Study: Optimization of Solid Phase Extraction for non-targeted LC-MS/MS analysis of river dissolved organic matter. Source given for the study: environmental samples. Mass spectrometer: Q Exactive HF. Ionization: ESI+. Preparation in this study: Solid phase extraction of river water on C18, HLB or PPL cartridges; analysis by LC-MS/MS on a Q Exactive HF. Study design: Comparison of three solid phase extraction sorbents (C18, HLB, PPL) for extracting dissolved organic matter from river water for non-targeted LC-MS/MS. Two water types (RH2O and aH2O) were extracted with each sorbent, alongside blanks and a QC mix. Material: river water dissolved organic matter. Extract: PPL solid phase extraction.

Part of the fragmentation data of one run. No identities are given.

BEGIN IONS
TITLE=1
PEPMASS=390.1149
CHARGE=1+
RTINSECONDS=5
136.9255 3
252.8688 3
255.9819 3
266.9992 8
267.0338 4
269.0143 4
281.7691 3
283.0303 100
285.0117 5
285.0454 50
301.0405 9
END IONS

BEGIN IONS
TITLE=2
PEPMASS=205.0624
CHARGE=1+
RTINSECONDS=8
55.0185 66
105.0104 2
111.0208 7
121.0414 2
133.0413 3
149.0360 6
159.0570 6
187.0518 58
205.0624 100
END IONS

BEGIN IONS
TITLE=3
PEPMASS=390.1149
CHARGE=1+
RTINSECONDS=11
50.9316 3
73.9383 3
91.0575 4
266.9999 10
267.0318 3
269.0142 5
283.0304 100
283.0665 5
285.0110 5
285.0461 58
299.0617 5
301.0411 8
334.2516 3
END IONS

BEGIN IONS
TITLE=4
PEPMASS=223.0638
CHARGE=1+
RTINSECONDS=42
55.0185 32
55.0719 19
91.0578 32
92.0578 31
183.9121 22
187.0513 30
205.0632 100
209.0123 29
223.0634 83
END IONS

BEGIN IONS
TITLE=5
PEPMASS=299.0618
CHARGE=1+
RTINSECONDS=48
76.0811 4
77.8832 4
155.1983 4
219.8558 11
219.8781 7
266.9998 7
279.8848 4
281.0504 8
283.0282 21
299.0624 100
END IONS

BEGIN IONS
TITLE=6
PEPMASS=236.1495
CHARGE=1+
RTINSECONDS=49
72.0814 100
78.1064 5
91.0543 6
218.0811 13
236.1496 11
END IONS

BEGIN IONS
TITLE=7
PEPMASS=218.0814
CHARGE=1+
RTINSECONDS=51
139.0631 3
166.9462 14
174.0908 2
184.9568 10
194.9411 16
212.9507 19
218.0812 100
END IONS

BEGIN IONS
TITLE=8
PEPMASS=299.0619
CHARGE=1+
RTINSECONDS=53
73.0476 7
265.3182 6
267.0002 8
281.0510 7
283.0297 19
299.0619 100
END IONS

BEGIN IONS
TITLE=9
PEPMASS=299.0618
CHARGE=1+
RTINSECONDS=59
64.0084 3
73.0474 5
266.9984 6
283.0290 21
299.0614 100
END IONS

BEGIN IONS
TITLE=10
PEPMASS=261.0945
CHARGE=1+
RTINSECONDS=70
51.0685 5
143.0636 5
172.0432 10
212.9513 12
261.0947 100
END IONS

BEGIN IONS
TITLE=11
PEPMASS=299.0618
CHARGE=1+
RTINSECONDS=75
69.9268 3
70.0449 3
73.0471 7
73.0583 4
88.9111 3
91.0574 4
206.2336 3
223.8615 5
266.9986 8
281.0538 6
283.0287 20
299.0617 100
END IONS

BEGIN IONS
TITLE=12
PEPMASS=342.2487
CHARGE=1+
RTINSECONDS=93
57.0705 8
70.0658 5
74.0970 100
112.1123 29
170.9093 5
214.0166 7
219.1548 16
237.9653 6
END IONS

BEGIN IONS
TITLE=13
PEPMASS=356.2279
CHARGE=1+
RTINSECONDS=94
56.9901 6
57.0705 7
74.0970 100
91.0576 11
95.0402 6
105.0933 5
136.0614 18
END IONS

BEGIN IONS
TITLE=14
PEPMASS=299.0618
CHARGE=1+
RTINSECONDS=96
74.0968 7
219.8557 18
226.0218 6
266.9990 6
281.0508 6
283.0294 14
289.0925 6
295.9284 7
299.0623 100
END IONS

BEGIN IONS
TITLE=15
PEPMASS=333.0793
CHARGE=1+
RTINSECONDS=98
51.9998 4
193.9409 5
275.0746 14
328.3033 5
333.0774 100
END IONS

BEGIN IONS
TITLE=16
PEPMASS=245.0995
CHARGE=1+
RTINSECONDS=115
56.0501 15
70.0659 4
83.0608 6
96.0695 5
110.8535 4
128.0634 5
141.0657 6
171.0802 5
181.0652 4
189.0915 5
225.9637 4
245.1001 100
END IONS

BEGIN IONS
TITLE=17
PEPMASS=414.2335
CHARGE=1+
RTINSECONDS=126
57.0706 8
74.0714 6
74.0971 100
121.1295 6
127.8606 6
141.1600 6
218.7749 13
218.7997 12
292.9199 6
294.1928 6
END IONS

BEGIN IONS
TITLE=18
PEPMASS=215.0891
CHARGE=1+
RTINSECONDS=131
51.9445 5
55.0547 7
74.0968 13
83.0856 6
88.9640 5
90.9476 6
95.0856 5
97.1013 6
107.0854 6
116.0526 8
143.0864 5
151.0748 10
187.1116 9
215.0890 100
END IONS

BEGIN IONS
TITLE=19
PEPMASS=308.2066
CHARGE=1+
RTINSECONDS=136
57.0704 11
74.0970 100
83.0490 4
179.1886 5
290.1032 7
END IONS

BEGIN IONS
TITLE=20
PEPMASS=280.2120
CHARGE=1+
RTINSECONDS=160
57.0704 9
58.8922 4
74.0971 100
177.0557 5
192.9973 5
216.1001 7
221.0807 12
261.7854 4
262.1444 6
274.8904 4
END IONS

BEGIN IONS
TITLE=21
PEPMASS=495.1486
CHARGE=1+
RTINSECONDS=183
55.0154 4
55.0216 4
74.0968 3
109.8920 3
142.9376 4
225.2071 4
239.0840 6
267.7843 3
375.1989 35
379.1917 8
413.1314 3
437.1998 30
495.1451 100
END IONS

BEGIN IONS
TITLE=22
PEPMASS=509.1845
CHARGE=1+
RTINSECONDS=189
55.0854 3
56.0390 3
57.0003 3
74.0968 6
181.7935 3
274.7031 3
393.0573 3
393.1741 16
429.1691 11
451.1789 49
509.1835 100
END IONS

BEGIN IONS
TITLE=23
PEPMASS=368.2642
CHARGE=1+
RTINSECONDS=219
57.0706 11
59.0498 2
74.0970 100
103.0392 10
113.1494 2
177.0908 2
199.1112 2
269.1165 2
303.3386 2
END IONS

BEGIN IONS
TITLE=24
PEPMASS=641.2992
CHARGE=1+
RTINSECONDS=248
70.0657 5
74.0971 6
313.0003 6
379.0793 7
525.2839 15
583.2963 41
614.6797 7
641.2992 100
END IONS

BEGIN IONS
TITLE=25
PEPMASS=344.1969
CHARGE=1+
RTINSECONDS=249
57.0706 12
69.0341 4
74.0970 100
90.9888 2
149.0600 3
151.1622 3
180.0808 23
182.0952 4
208.0758 3
210.0910 27
253.0979 13
254.0809 31
263.1288 3
328.7004 3
END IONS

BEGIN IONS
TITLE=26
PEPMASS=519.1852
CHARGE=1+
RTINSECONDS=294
74.0970 11
117.8995 6
187.0203 6
194.1073 6
231.0029 6
259.7166 6
303.3367 8
405.1138 18
519.1835 100
END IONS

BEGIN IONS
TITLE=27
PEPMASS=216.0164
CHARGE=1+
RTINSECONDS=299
54.0025 1
165.0117 18
166.0195 36
216.0163 100
END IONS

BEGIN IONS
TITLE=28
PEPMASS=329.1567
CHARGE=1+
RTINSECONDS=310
69.0705 9
98.9844 11
157.1015 12
159.1168 9
171.1168 15
195.1158 9
199.0756 9
213.1278 10
227.1067 9
237.1269 11
241.1223 12
283.1335 19
311.1295 19
329.1571 100
END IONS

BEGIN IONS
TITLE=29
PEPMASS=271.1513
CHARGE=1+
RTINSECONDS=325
81.0704 8
119.0856 8
157.1014 8
169.1018 11
183.1171 14
197.0937 7
211.1114 8
225.0905 8
225.1283 21
225.1650 9
229.1231 9
243.1360 7
253.1239 11
271.1528 100
END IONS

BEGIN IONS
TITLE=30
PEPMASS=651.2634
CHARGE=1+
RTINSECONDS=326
56.9925 2
74.0969 3
217.8381 14
333.4005 3
537.1925 10
600.2590 3
651.2624 100
END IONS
